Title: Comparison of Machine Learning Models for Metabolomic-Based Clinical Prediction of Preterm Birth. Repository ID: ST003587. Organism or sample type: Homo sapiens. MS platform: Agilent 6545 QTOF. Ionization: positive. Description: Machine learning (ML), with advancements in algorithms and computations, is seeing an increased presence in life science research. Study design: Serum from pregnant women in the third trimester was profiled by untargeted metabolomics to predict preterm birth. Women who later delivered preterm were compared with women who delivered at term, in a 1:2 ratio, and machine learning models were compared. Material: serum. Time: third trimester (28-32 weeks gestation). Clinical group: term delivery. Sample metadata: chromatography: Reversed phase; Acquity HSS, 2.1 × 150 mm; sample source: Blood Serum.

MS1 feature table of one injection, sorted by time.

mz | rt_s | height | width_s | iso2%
96.922 | 55 | 1.2e3 | 5 | -
106.086 | 55 | 8.1e2 | 2 | -
494.840 | 55 | 7.6e2 | 5 | -
198.862 | 55 | 2.3e3 | 5 | -
372.736 | 55 | 1.7e3 | 3 | -
318.968 | 55 | 1.5e3 | 6 | -
312.781 | 55 | 1.1e3 | 4 | -
370.739 | 55 | 9.4e2 | 3 | -
154.058 | 55 | 8.9e2 | 4 | -
320.966 | 55 | 8.6e2 | 7 | -
138.906 | 55 | 7.4e2 | 4 | -
82.945 | 55 | 1.5e3 | 8 | -
160.035 | 55 | 1.1e3 | 6 | -
376.927 | 55 | 1.1e3 | 6 | -
490.650 | 55 | 8.2e2 | 3 | -
182.057 | 56 | 1.0e3 | 2 | -
204.055 | 56 | 2.3e3 | 13 | -
219.169 | 56 | 1.7e3 | 4 | -
74.096 | 56 | 1.7e3 | 5 | -
261.010 | 56 | 1.5e3 | 7 | -
378.924 | 56 | 1.1e3 | 6 | -
228.170 | 56 | 9.0e2 | 3 | -
340.046 | 57 | 8.8e2 | 9 | -
261.216 | 57 | 7.6e2 | 3 | -
271.214 | 57 | 2.0e3 | 3 | -
153.102 | 57 | 1.2e3 | 6 | -
251.195 | 57 | 8.6e2 | 4 | -
143.118 | 57 | 2.4e3 | 4 | -
99.091 | 57 | 1.0e3 | 3 | -
270.957 | 57 | 9.9e2 | 4 | -
208.154 | 57 | 7.8e2 | 6 | -
123.091 | 58 | 1.8e3 | 4 | -
102.127 | 58 | 1.5e3 | 7 | -
162.050 | 58 | 1.2e3 | 4 | -
215.175 | 58 | 1.1e3 | 5 | -
176.127 | 58 | 1.0e3 | 8 | -
158.117 | 58 | 5.4e3 | 7 | -
154.085 | 58 | 3.4e3 | 8 | -
338.049 | 58 | 3.0e3 | 9 | -
158.153 | 58 | 2.4e3 | 7 | -
302.123 | 58 | 2.0e3 | 7 | -
180.101 | 58 | 1.5e3 | 7 | -
184.107 | 58 | 1.2e3 | 8 | -
102.091 | 58 | 1.1e3 | 10 | -
174.122 | 58 | 8.7e2 | 3 | -
174.150 | 58 | 8.4e2 | 7 | -
241.154 | 58 | 3.2e3 | 7 | -
116.107 | 58 | 1.3e3 | 4 | -
174.094 | 58 | 7.3e2 | 8 | -
115.069 | 59 | 3.9e3 | 13 | -
169.058 | 59 | 2.0e3 | 10 | -
262.065 | 59 | 9.0e2 | 5 | -
147.076 | 59 | 3.8e3 | 13 | -
178.107 | 59 | 2.0e3 | 12 | -
147.120 | 59 | 9.5e2 | 10 | -
136.075 | 59 | 8.6e2 | 9 | -
245.073 | 59 | 8.3e2 | 12 | -
208.094 | 59 | 8.3e2 | 7 | -
242.100 | 59 | 1.4e3 | 8 | -
215.139 | 59 | 1.3e3 | 8 | -
231.145 | 59 | 1.1e3 | 7 | -
168.063 | 60 | 2.1e3 | 13 | -
141.069 | 60 | 1.7e3 | 12 | -
228.126 | 60 | 8.8e2 | 10 | -
182.081 | 60 | 3.6e3 | 9 | -
120.065 | 60 | 2.1e3 | 12 | -
170.079 | 60 | 1.5e3 | 11 | -
174.013 | 60 | 9.7e2 | 5 | -
138.053 | 60 | 3.1e3 | 13 | -
213.123 | 60 | 2.1e3 | 7 | -
259.137 | 60 | 8.0e2 | 7 | -
206.138 | 60 | 7.3e2 | 9 | -
160.097 | 61 | 2.4e3 | 10 | -
282.095 | 61 | 1.1e3 | 9 | -
280.138 | 61 | 5.5e3 | 8 | -
259.113 | 61 | 4.8e3 | 8 | -
291.104 | 61 | 2.3e3 | 8 | -
289.088 | 61 | 1.7e3 | 10 | -
208.069 | 61 | 1.5e3 | 9 | -
110.071 | 61 | 1.0e3 | 10 | -
90.054 | 61 | 8.4e2 | 12 | -
142.047 | 61 | 8.0e2 | 10 | -
184.058 | 61 | 2.8e3 | 9 | -
162.076 | 61 | 2.8e3 | 7 | -
234.066 | 61 | 1.4e3 | 13 | -
226.116 | 61 | 1.3e3 | 8 | -
320.157 | 61 | 1.1e3 | 8 | -
152.069 | 61 | 1.0e3 | 11 | -
244.079 | 61 | 1.0e3 | 10 | -
172.040 | 61 | 1.0e3 | 8 | -
224.089 | 61 | 9.5e2 | 8 | -
186.148 | 61 | 7.5e2 | 8 | -
238.118 | 61 | 7.3e2 | 9 | -
214.070 | 62 | 5.9e3 | 8 | -
169.035 | 62 | 3.6e3 | 8 | -
262.127 | 62 | 2.3e3 | 8 | -
190.107 | 62 | 2.1e3 | 10 | -
204.123 | 62 | 1.7e3 | 9 | -
219.083 | 62 | 1.5e3 | 9 | -
212.090 | 62 | 1.0e3 | 10 | -
